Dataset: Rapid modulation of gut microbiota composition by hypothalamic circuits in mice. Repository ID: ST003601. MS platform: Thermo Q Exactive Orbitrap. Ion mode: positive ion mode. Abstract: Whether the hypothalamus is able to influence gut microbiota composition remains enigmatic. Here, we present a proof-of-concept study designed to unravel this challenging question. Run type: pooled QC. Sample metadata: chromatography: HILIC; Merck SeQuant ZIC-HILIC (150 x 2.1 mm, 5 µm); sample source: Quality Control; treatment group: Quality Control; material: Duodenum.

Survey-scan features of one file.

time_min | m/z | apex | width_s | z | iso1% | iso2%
1.69 | 373.222 | 9.9e4 | 13 | - | - | -
1.69 | 256.101 | 4.5e4 | 29 | - | - | -
1.69 | 131.081 | 3.7e4 | 92 | - | - | -
1.69 | 387.223 | 2.7e4 | 16 | - | - | -
1.75 | 198.112 | 3.0e5 | 10 | - | - | -
1.75 | 484.363 | 2.1e5 | 20 | 1 | 27 | -
1.75 | 178.123 | 7.8e4 | 29 | - | - | -
1.75 | 158.081 | 3.8e4 | 39 | - | - | -
1.75 | 83.048 | 2.7e4 | 43 | - | - | -
1.80 | 177.066 | 9.1e5 | 13 | - | - | -
1.80 | 261.144 | 4.8e5 | 13 | - | - | -
1.80 | 376.153 | 4.5e5 | 13 | - | - | -
1.80 | 346.197 | 4.3e5 | 13 | - | - | -
1.80 | 432.280 | 2.3e5 | 23 | 1 | 25 | -
1.80 | 348.158 | 9.1e4 | 20 | - | - | -
1.80 | 243.134 | 5.1e4 | 13 | - | - | -
1.80 | 535.330 | 3.2e4 | 30 | - | - | -
1.86 | 154.050 | 3.1e5 | 13 | - | - | -
1.86 | 379.153 | 2.2e5 | 10 | - | - | -
1.86 | 464.300 | 2.1e5 | 13 | - | - | -
1.86 | 83.081 | 1.5e5 | 16 | - | - | -
1.86 | 127.087 | 1.0e5 | 23 | - | - | -
1.86 | 81.042 | 9.1e4 | 49 | - | - | -
1.86 | 416.210 | 6.8e4 | 13 | - | - | -
1.86 | 127.050 | 4.0e4 | 23 | - | - | -
1.86 | 68.050 | 3.4e4 | 79 | - | - | -
1.91 | 373.208 | 7.0e5 | 10 | - | - | -
1.91 | 330.202 | 6.9e5 | 13 | - | - | -
1.91 | 277.121 | 4.1e5 | 16 | - | - | -
1.91 | 190.090 | 3.7e5 | 13 | - | - | -
1.91 | 130.061 | 3.5e5 | 13 | - | - | -
1.91 | 245.149 | 2.8e5 | 20 | - | - | -
1.91 | 385.244 | 2.5e5 | 13 | - | - | -
1.91 | 114.055 | 2.2e5 | 10 | - | - | -
1.91 | 286.176 | 1.9e5 | 13 | - | - | -
1.91 | 176.037 | 1.9e5 | 10 | - | - | -
1.91 | 83.041 | 1.7e5 | 16 | - | - | -
1.91 | 194.097 | 1.6e5 | 13 | - | - | -
1.91 | 316.186 | 1.6e5 | 10 | - | - | -
1.91 | 501.336 | 1.5e5 | 13 | 1 | 25 | -
1.91 | 295.078 | 1.3e5 | 13 | - | - | -
1.91 | 358.197 | 1.3e5 | 16 | - | - | -
1.91 | 154.062 | 1.1e5 | 13 | - | - | -
1.91 | 132.077 | 1.1e5 | 13 | - | - | -
1.91 | 188.104 | 9.7e4 | 13 | - | - | -
1.91 | 362.138 | 9.7e4 | 10 | - | - | -
1.91 | 122.084 | 9.0e4 | 26 | - | - | -
1.91 | 242.138 | 8.7e4 | 13 | - | - | -
1.91 | 208.112 | 8.6e4 | 13 | - | - | -
1.91 | 444.222 | 8.6e4 | 16 | - | - | -
1.91 | 214.107 | 8.2e4 | 20 | - | - | -
1.91 | 138.055 | 7.7e4 | 10 | - | - | -
1.91 | 199.108 | 6.8e4 | 20 | - | - | -
1.91 | 390.169 | 6.6e4 | 23 | - | - | -
1.91 | 247.129 | 6.5e4 | 26 | - | - | -
1.91 | 473.297 | 6.0e4 | 10 | - | - | -
1.91 | 185.092 | 6.0e4 | 30 | - | - | -
1.91 | 148.043 | 5.4e4 | 23 | - | - | -
1.91 | 303.155 | 5.4e4 | 13 | - | - | -
1.91 | 155.081 | 4.4e4 | 20 | - | - | -
1.91 | 470.297 | 4.4e4 | 16 | - | - | -
1.91 | 115.063 | 3.6e4 | 89 | - | - | -
1.91 | 89.079 | 3.3e4 | 95 | - | - | -
1.91 | 473.225 | 3.3e4 | 23 | - | - | -
1.91 | 136.087 | 3.2e4 | 43 | - | - | -
1.91 | 215.139 | 3.2e4 | 13 | - | - | -
1.91 | 457.265 | 3.2e4 | 39 | - | - | -
1.91 | 225.123 | 2.9e4 | 20 | - | - | -
1.91 | 222.149 | 2.8e4 | 89 | - | - | -
1.91 | 162.112 | 2.6e4 | 30 | - | - | -
1.91 | 141.066 | 2.5e4 | 66 | - | - | -
1.97 | 300.191 | 4.9e5 | 13 | - | - | -
1.97 | 314.207 | 2.9e5 | 13 | - | - | -
1.97 | 208.064 | 2.7e5 | 13 | - | - | -
1.97 | 476.306 | 1.5e5 | 20 | - | - | -
1.97 | 277.154 | 1.1e5 | 10 | - | - | -
1.97 | 212.071 | 1.1e5 | 23 | - | - | -
1.97 | 344.217 | 1.1e5 | 13 | - | - | -
1.97 | 259.165 | 1.1e5 | 16 | - | - | -
1.97 | 166.123 | 9.9e4 | 20 | - | - | -
1.97 | 177.164 | 9.5e4 | 13 | - | - | -
1.97 | 195.174 | 7.9e4 | 16 | - | - | -
1.97 | 96.044 | 6.6e4 | 16 | - | - | -
1.97 | 206.117 | 5.6e4 | 16 | - | - | -
1.97 | 255.133 | 4.8e4 | 16 | - | - | -
2.02 | 844.687 | 6.4e5 | 13 | 1 | 65 | 20
2.02 | 429.270 | 6.0e5 | 13 | 1 | 21 | -
2.02 | 123.085 | 4.0e5 | 23 | - | - | -
2.02 | 83.058 | 3.9e5 | 33 | - | - | -
2.02 | 425.239 | 3.5e5 | 13 | - | - | -
2.02 | 157.105 | 2.9e5 | 13 | - | - | -
2.02 | 417.234 | 2.2e5 | 13 | - | - | -
2.02 | 83.080 | 1.6e5 | 36 | - | - | -
2.02 | 188.074 | 1.3e5 | 16 | - | - | -
2.02 | 173.128 | 1.1e5 | 10 | - | - | -
2.02 | 172.097 | 9.5e4 | 23 | - | - | -
2.02 | 213.123 | 8.9e4 | 20 | - | - | -
2.02 | 148.112 | 6.0e4 | 20 | - | - | -
2.02 | 328.186 | 5.3e4 | 46 | - | - | -
2.02 | 176.113 | 2.9e4 | 203 | - | - | -
